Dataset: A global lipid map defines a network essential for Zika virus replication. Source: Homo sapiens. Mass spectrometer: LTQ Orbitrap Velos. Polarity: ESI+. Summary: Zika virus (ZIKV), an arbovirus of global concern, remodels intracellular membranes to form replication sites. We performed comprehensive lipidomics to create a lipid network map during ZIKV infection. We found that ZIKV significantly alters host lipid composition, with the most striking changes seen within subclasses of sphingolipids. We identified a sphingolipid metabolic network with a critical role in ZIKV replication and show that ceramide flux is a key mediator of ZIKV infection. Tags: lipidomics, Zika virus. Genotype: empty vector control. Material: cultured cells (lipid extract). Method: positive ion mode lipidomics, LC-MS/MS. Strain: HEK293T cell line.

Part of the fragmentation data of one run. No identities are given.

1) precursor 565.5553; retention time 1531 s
- above 30% of base peak: 169.1119 / 253.1718 / 291.2700 / 297.2941 / 309.2684
- 10-30%: 113.1466 / 127.0910 / 141.0565 / 155.0700 / 183.1548 / 197.1934 / 239.1784
- below 10%: 137.1520 / 139.0888 / 165.1661 / 211.1815 / 257.2623 / 281.3216

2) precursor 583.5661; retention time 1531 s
- above 30% of base peak: 565.5024 / 566.2338 / 583.5733
- 10-30%: 496.3962 / 538.4213
- below 10%: 173.1160 / 219.1671 / 298.3431 / 311.3231 / 329.0297 / 492.2453 / 519.0477 / 520.4994 / 547.7642 / 553.9819

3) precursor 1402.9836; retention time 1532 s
- above 30% of base peak: 549.5914 / 580.5694 / 852.7156 / 1386.0833
- 10-30%: 578.5804 / 799.4175 / 806.0079 / 825.6703 / 827.0365 / 829.9633 / 841.8583 / 1247.2844 / 1373.0868 / 1385.2815
- below 10%: 579.8910 / 855.5718 / 1163.8241 / 1358.9202

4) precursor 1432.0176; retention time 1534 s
- above 30% of base peak: 575.4741 / 660.6127 / 837.4861 / 849.3562 / 854.3610 / 856.6469 / 857.5646 / 871.2845 / 883.5702 / 1269.9866 / 1342.2040 / 1371.3146 / 1373.1691 / 1379.1200 / 1396.0330 / 1413.4001
- 10-30%: 581.6857 / 1414.3761

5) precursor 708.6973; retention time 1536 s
- above 30% of base peak: 632.6945 / 650.7253 / 663.4761 / 690.8060 / 691.6653
- below 10%: 185.1917 / 336.4041 / 425.3381 / 499.5025 / 506.5161 / 566.5186 / 575.4554 / 576.8351 / 648.8422 / 655.5336 / 660.0869 / 672.9167 / 673.7351

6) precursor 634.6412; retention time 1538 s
- above 30% of base peak: 264.2692 / 265.2724
- 10-30%: 252.2690 / 253.2724 / 266.2747 / 282.2796 / 283.2829
- below 10%: 254.2760 / 284.2854 / 368.3892 / 369.3926 / 615.6281 / 616.6376 / 634.6435

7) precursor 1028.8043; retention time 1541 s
- above 30% of base peak: 504.4396 / 764.6924 / 982.9060 / 999.0660 / 1010.8511
- 10-30%: 522.4323 / 746.7546 / 845.9883 / 939.7606 / 970.0363 / 983.9832 / 985.1949 / 996.8676 / 997.8523
- below 10%: 792.8829 / 830.7721 / 943.0259 / 985.9517

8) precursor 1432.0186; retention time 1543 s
- above 30% of base peak: 575.7560 / 811.6456 / 825.6941 / 839.7155 / 855.5664 / 857.5410 / 867.6302 / 871.6886 / 885.8541 / 1284.9504 / 1360.2878 / 1414.6222
- 10-30%: 609.7708 / 611.8434 / 638.9098 / 837.6248 / 1397.1782 / 1402.3716

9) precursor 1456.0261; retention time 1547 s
- above 30% of base peak: 576.6384 / 850.6385 / 851.6592 / 852.6844 / 853.5917 / 878.8636 / 879.7429 / 880.6594 / 881.8103
- 10-30%: 575.7102 / 577.6119 / 578.5245 / 604.7478 / 606.5116 / 847.5865 / 849.9205 / 865.6727 / 1438.2123

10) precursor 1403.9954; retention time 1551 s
- above 30% of base peak: 574.0610 / 575.6844 / 798.6144 / 825.6897 / 854.5370 / 855.5232 / 897.4474 / 1134.1152 / 1149.0310 / 1151.6819 / 1346.9973 / 1350.7145 / 1351.9398 / 1355.9901 / 1359.1650 / 1361.8577 / 1386.0580 / 1389.1261

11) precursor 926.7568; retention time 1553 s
- above 30% of base peak: 926.7596
- 10-30%: 662.6950 / 692.5249
- below 10%: 435.4993 / 504.3124 / 522.4398 / 616.9301 / 644.6110 / 663.3910 / 690.7031 / 691.8200 / 716.7475 / 743.9067 / 757.6879 / 867.8961 / 868.7675 / 897.5894 / 909.0626

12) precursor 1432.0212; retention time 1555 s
- above 30% of base peak: 579.6753 / 831.7167 / 853.5327 / 854.7938 / 871.7373 / 881.7927 / 1301.2378 / 1404.2269 / 1414.1442
- 10-30%: 577.6529 / 823.6001 / 837.7129 / 839.6276 / 851.7756 / 855.6868 / 1364.4730 / 1372.0513 / 1415.5610

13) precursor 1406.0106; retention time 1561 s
- above 30% of base peak: 805.4811 / 847.4857 / 853.6422 / 857.8500 / 1371.5593 / 1388.8712 / 1389.5122
- 10-30%: 535.5093 / 577.6544 / 827.9624 / 831.7087 / 852.6349 / 855.4795 / 897.6510 / 1345.9226 / 1365.8884 / 1369.2584 / 1387.1505

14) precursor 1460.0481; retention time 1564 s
- above 30% of base peak: 637.6187 / 638.9193 / 853.6176 / 857.6873 / 867.6338 / 871.5952 / 881.7095 / 885.6517 / 1441.6547
- 10-30%: 865.5413 / 868.2902 / 877.6123 / 884.7456 / 894.6093 / 899.5979 / 1413.3431 / 1417.8771 / 1445.2830

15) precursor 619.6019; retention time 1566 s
- above 30% of base peak: 281.1788 / 345.4079 / 363.4243
- 10-30%: 135.1197 / 225.2451 / 263.2857 / 289.2882 / 307.2789 / 309.2370 / 321.3307 / 377.3583 / 379.3761
- below 10%: 149.1414 / 151.0509 / 155.1721 / 179.2273 / 391.3796 / 601.6808

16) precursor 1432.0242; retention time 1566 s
- above 30% of base peak: 579.6902 / 851.3435 / 853.6646 / 854.5905 / 855.6017
- 10-30%: 580.5096 / 839.5430 / 843.6733 / 852.7404 / 866.6241 / 883.7305 / 986.0164 / 1070.6234 / 1108.0724 / 1270.0732 / 1299.1488 / 1365.2778 / 1414.6415

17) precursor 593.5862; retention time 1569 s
- above 30% of base peak: 225.2598 / 281.2285 / 353.4069
- 10-30%: 113.1507 / 126.9219 / 141.0329 / 155.1801 / 169.1768 / 183.2094 / 197.2309 / 211.1998 / 239.2930 / 309.3815
- below 10%: 151.1202 / 179.1602 / 281.9291 / 576.6899

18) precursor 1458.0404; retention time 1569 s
- above 30% of base peak: 580.1021 / 605.6904 / 813.6710 / 851.5623 / 852.5671 / 853.5972 / 855.6669 / 867.8055 / 879.7360 / 880.6483 / 881.5697 / 883.6102 / 894.7233 / 1134.8835 / 1397.7975
- 10-30%: 863.6106 / 969.9418 / 1390.1276

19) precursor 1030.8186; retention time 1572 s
- above 30% of base peak: 1030.8079
- below 10%: 425.4125 / 504.4111 / 605.6757 / 766.7244 / 834.6841 / 847.9537 / 924.9277 / 941.0562 / 970.9161 / 971.9827 / 984.7982 / 988.7020 / 989.9070 / 1001.0013 / 1011.8630 / 1012.8233 / 1013.8653

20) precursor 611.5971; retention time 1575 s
- above 30% of base peak: 355.0945 / 356.2463 / 593.6754
- 10-30%: 357.1903 / 360.2332 / 576.7141 / 594.6550
- below 10%: 283.2739 / 359.3520 / 376.1136 / 473.5487 / 499.4644 / 541.5330 / 553.5014 / 555.6231 / 575.7955 / 577.5807 / 596.8165

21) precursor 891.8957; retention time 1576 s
- above 30% of base peak: 341.3532 / 605.5992
- 10-30%: 338.3064
- below 10%: 268.3006 / 606.6023 / 891.8994

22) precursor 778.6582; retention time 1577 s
- above 30% of base peak: 221.0484 / 227.0226 / 237.0431 / 239.0587 / 253.0382 / 255.0540 / 271.0489
- 10-30%: 184.0737 / 209.0113 / 225.0065 / 243.0163
- below 10%: 154.9106 / 224.1063 / 235.0246 / 286.0433 / 527.9301 / 573.9516 / 674.3899

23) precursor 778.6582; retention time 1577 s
- above 30% of base peak: 743.6544 / 761.6902
- 10-30%: 760.9404
- below 10%: 731.7208 / 744.4102

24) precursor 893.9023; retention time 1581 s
- above 30% of base peak: 341.3532 / 342.3564 / 606.6024 / 607.6051
- 10-30%: 338.3062 / 339.3098 / 343.3597 / 605.5992
- below 10%: 268.3006 / 269.3037 / 340.3129 / 893.9051

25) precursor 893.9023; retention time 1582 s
- above 30% of base peak: 341.4072 / 342.3897 / 605.7604 / 606.7280 / 607.6601
- 10-30%: 343.3634
- below 10%: 268.3164 / 269.3058

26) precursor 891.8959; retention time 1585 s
- above 30% of base peak: 341.3532 / 605.5992
- 10-30%: 338.3062
- below 10%: 268.3006

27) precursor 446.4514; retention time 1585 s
- above 30% of base peak: 268.3002 / 314.3297 / 338.3057 / 341.3529 / 446.4521
- 10-30%: 283.8028 / 296.8109 / 314.8310 / 339.3093 / 342.3559 / 437.4460 / 437.9431
- below 10%: 95.0855 / 269.3029 / 287.3062 / 297.3130 / 305.8160 / 438.4413

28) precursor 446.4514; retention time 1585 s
- above 30% of base peak: 338.3277 / 437.7567
- 10-30%: 297.0028 / 438.4949
- below 10%: 268.2632 / 283.9886 / 339.3719 / 416.2906

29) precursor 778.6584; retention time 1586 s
- above 30% of base peak: 221.0489 / 237.0433 / 239.0594 / 253.0381 / 255.0540 / 271.0486
- 10-30%: 171.1201 / 209.0116 / 225.0073 / 227.0235 / 243.0173 / 507.4387
- below 10%: 119.9732 / 168.9478 / 184.0749 / 464.4138 / 556.9997 / 655.2954

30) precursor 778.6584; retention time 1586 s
- above 30% of base peak: 743.6559 / 761.6238
- 10-30%: 760.6737
- below 10%: 731.6256 / 742.4268 / 762.5046 / 778.6597

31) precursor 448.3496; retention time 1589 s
- above 30% of base peak: 141.1001 / 142.1064 / 289.0749 / 290.1609 / 438.7367
- 10-30%: 85.0489 / 99.0767 / 307.1384 / 308.3152 / 315.2045 / 338.3927 / 439.8149
- below 10%: 86.1206 / 100.0618 / 149.0642 / 297.7838 / 417.2399 / 430.3956

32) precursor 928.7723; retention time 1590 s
- above 30% of base peak: 910.7842 / 911.7764
- 10-30%: 796.6842
- below 10%: 690.6595 / 898.7529

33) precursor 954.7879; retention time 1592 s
- above 30% of base peak: 690.7555 / 718.8282 / 772.0345 / 896.0345 / 913.1743 / 936.3630 / 937.0299
- 10-30%: 494.3535 / 504.5791 / 616.7277 / 671.6752 / 672.8870 / 701.0280 / 716.7217 / 761.7096 / 894.8529 / 910.5406 / 938.2122

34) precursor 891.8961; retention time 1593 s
- above 30% of base peak: 341.3531 / 605.5990
- 10-30%: 338.3062
- below 10%: 268.3005 / 891.8989

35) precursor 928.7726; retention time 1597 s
- above 30% of base peak: 910.8748 / 928.7802
- below 10%: 796.6744 / 868.8254 / 892.7214 / 911.8167

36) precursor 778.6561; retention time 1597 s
- above 30% of base peak: 743.6859 / 761.6880
- 10-30%: 507.5251 / 760.8762
- below 10%: 479.5099 / 493.4964 / 521.5302 / 535.5756 / 731.7813 / 742.4993 / 762.8428

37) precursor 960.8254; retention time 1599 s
- above 30% of base peak: 943.8308
- 10-30%: 925.9576
- below 10%: 944.6581

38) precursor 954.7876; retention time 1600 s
- above 30% of base peak: 476.5259 / 718.7664 / 771.9387 / 895.8370 / 936.9365
- 10-30%: 544.5016 / 547.5029 / 614.5411 / 672.6472 / 682.5328 / 698.4357 / 719.5344 / 766.3115 / 896.6718 / 908.8094 / 911.7771 / 935.5371 / 937.6810

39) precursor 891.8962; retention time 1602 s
- above 30% of base peak: 341.3531 / 605.5989
- 10-30%: 338.3061
- below 10%: 268.3005 / 891.8989

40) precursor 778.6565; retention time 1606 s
- above 30% of base peak: 743.6509 / 761.6620
- 10-30%: 507.4974 / 760.9627
- below 10%: 521.5115 / 535.5325 / 731.6539 / 744.5198

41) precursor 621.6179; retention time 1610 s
- above 30% of base peak: 141.1324 / 155.1755 / 169.0791 / 225.1620 / 281.2674 / 291.3266 / 297.2968 / 338.2779 / 365.3657 / 603.6061
- 10-30%: 127.0471 / 137.0452 / 197.1636 / 211.2069 / 239.2065 / 253.2822 / 353.4124 / 604.6273

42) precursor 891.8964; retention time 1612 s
- above 30% of base peak: 341.3530 / 605.5989
- 10-30%: 268.3004 / 338.3061

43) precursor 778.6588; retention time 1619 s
- above 30% of base peak: 743.7454 / 761.6993
- 10-30%: 743.0875 / 761.0024
- below 10%: 731.7610 / 744.4388 / 760.2541 / 762.6257

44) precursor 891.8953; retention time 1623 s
- above 30% of base peak: 341.3531 / 605.5991
- 10-30%: 338.3062
- below 10%: 268.3005

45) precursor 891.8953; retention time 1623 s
- above 30% of base peak: 605.6924
- below 10%: 606.5909

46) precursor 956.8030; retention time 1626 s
- above 30% of base peak: 700.7323 / 718.7336 / 910.8933 / 938.9178
- 10-30%: 478.3845 / 496.5505 / 746.7743 / 773.9984
- below 10%: 419.4640 / 598.5143 / 632.6426 / 737.0382 / 753.5319 / 771.8200 / 890.8443 / 921.4974 / 927.9547 / 939.8036

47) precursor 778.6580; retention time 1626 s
- above 30% of base peak: 221.0483 / 237.0434 / 239.0589 / 253.0380 / 255.0545 / 271.0485 / 522.5233
- 10-30%: 209.0117 / 225.0066 / 227.0232 / 243.0175 / 284.2964 / 491.3433
- below 10%: 171.1199 / 211.0295 / 266.2827 / 504.5121 / 760.7346

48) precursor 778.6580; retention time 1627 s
- above 30% of base peak: 743.6824 / 761.6775
- 10-30%: 742.8486 / 760.8409
- below 10%: 731.7405 / 744.4323

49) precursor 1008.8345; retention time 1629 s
- above 30% of base peak: 949.8377
- 10-30%: 744.6812 / 825.9255 / 948.8419 / 991.0365
- below 10%: 476.2727 / 504.5376 / 522.3824 / 726.7977 / 746.7880 / 757.6182 / 772.8163 / 824.9760 / 886.1472 / 950.8737 / 967.3794 / 992.0152 / 1000.1276

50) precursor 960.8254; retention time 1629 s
- above 30% of base peak: 184.0736 / 255.0167 / 439.2366 / 673.5061 / 691.5189
- 10-30%: 185.0771 / 226.9866 / 229.0013 / 239.0224 / 243.0180 / 244.9964 / 257.0339 / 273.0278 / 421.2264 / 479.2670 / 491.3063 / 655.4947 / 942.6579

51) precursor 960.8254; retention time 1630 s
- above 30% of base peak: 943.9086
- 10-30%: 925.9225 / 943.2962
- below 10%: 925.2779 / 944.5706 / 960.8305

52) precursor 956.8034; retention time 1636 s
- above 30% of base peak: 692.6816 / 718.8511 / 898.2768 / 910.9266 / 938.8815
- 10-30%: 478.5264 / 496.6577 / 700.5573 / 702.6916 / 704.4827 / 728.5905 / 733.8621 / 746.7816 / 773.8950 / 788.9319 / 802.1048 / 914.9177 / 940.0044

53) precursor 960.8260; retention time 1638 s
- above 30% of base peak: 239.0221 / 439.2366 / 491.3058 / 673.5051 / 691.5193
- 10-30%: 184.0736 / 226.9851 / 229.0017 / 243.0182 / 255.0182 / 257.0330 / 273.0294 / 421.2258 / 437.2245 / 505.3199 / 507.3000 / 655.4988 / 943.7920

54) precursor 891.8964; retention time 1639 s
- above 30% of base peak: 341.3531 / 605.5988
- 10-30%: 338.3060
- below 10%: 268.3005 / 891.8991

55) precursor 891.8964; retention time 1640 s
- above 30% of base peak: 341.3604 / 605.6760
- below 10%: 268.3007 / 342.0236 / 606.3787

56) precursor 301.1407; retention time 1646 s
- above 30% of base peak: 171.1184 / 191.1642 / 241.2018 / 245.1358 / 255.2262 / 256.3031 / 265.1606 / 283.3364 / 284.1927
- 10-30%: 103.0580 / 150.9994 / 197.1982 / 202.9366 / 228.2839 / 229.2149 / 257.1847 / 267.1830 / 273.1383

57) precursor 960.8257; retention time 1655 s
- above 30% of base peak: 239.0227 / 255.0175 / 439.2370 / 491.3050 / 673.5073 / 691.5191
- 10-30%: 226.9858 / 229.0022 / 237.0065 / 243.0166 / 257.0337 / 273.0271 / 421.2262 / 437.2204 / 479.2674 / 507.2964 / 655.4963 / 943.7923

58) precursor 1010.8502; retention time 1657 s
- above 30% of base peak: 746.8002
- 10-30%: 504.4324 / 522.5466 / 728.7107 / 993.1001
- below 10%: 672.9661 / 718.8511 / 748.3104 / 827.9257 / 839.3244 / 882.9813 / 949.8111 / 951.8670 / 993.9003 / 1001.7568

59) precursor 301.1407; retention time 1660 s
- above 30% of base peak: 137.1221 / 153.1191 / 171.0329 / 175.2049 / 211.0944 / 217.1315 / 226.1631 / 245.1806 / 274.3037 / 283.3283 / 284.2041
- 10-30%: 181.2023 / 209.1333

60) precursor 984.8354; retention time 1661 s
- above 30% of base peak: 731.5160 / 732.6190 / 733.6107 / 746.7967 / 938.9126
- 10-30%: 967.1317 / 967.8492
